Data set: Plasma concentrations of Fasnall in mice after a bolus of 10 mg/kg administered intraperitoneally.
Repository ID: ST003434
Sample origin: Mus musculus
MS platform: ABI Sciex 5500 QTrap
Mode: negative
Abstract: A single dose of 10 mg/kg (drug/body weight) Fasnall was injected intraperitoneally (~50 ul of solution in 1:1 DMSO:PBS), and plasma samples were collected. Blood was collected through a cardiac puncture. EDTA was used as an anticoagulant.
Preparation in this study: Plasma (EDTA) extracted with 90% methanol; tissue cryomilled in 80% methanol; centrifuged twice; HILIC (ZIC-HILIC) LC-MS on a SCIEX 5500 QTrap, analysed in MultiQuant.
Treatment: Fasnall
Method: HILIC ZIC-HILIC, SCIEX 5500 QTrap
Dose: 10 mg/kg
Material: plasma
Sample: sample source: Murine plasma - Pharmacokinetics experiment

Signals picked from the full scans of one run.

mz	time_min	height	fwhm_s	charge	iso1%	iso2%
78.960	1.24	2.3e2	11	-	-	-
255.230	1.32	1.6e6	15	-	-	-
269.249	1.32	3.9e4	19	-	-	-
253.217	1.35	8.4e5	13	-	-	-
227.202	1.35	1.8e5	15	-	-	-
143.108	1.48	5.3e4	12	-	-	-
227.202	2.52	5.7e3	16	-	-	-
88.052	2.66	2.1e4	22	-	-	-
73.030	2.69	7.0e4	12	-	-	-
87.009	3.10	7.9e6	14	-	-	-
71.014	3.10	9.8e4	12	-	-	-
73.030	3.20	8.0e4	14	-	-	-
44.998	3.37	1.2e6	122	-	-	-
62.033	3.41	4.0e6	75	-	-	-
147.045	3.73	3.2e5	14	-	-	-
71.014	4.19	3.6e2	8	-	-	-
78.960	4.65	4.2e3	11	-	-	-
78.960	4.72	2.2e2	13	-	-	-
87.009	5.03	2.8e3	13	-	-	-
78.960	5.47	3.5e2	12	-	-	-
99.009	5.68	6.4e2	35	-	-	-
78.960	5.99	2.3e2	15	-	-	-
272.900	6.02	7.6e2	13	-	-	-
120.012	6.05	1.5e4	17	-	-	-
73.033	6.12	2.3e4	13	-	-	-
102.056	6.30	6.5e4	11	-	-	-
128.035	6.30	1.5e4	11	-	-	-
79.957	6.40	3.5e6	11	-	-	-
88.040	6.52	1.7e4	13	-	-	-
78.960	6.52	4.1e2	11	-	-	-
115.004	6.55	4.0e3	11	-	-	-
73.033	6.76	8.6e4	11	-	-	-
99.009	6.76	1.0e4	11	-	-	-
408.011	6.85	1.8e2	11	-	-	-
71.014	6.88	2.8e3	17	-	-	-
115.004	6.95	2.7e3	8	-	-	-
120.012	7.17	2.2e5	10	-	-	-
74.007	7.17	5.9e4	14	-	-	-
88.040	7.17	1.4e4	8	-	-	-
120.012	7.20	2.0e5	10	-	-	-
115.004	7.24	3.8e5	12	-	-	-
115.004	7.31	9.7e5	12	-	-	-
71.014	7.34	2.9e5	12	-	-	-
71.014	7.44	1.1e5	20	-	-	-
111.009	7.83	4.6e4	19	-	-	-
120.012	7.98	1.7e4	28	-	-	-
87.009	8.19	5.7e4	11	-	-	-
111.009	8.57	7.6e6	20	-	-	-
173.009	8.97	1.2e6	13	-	-	-
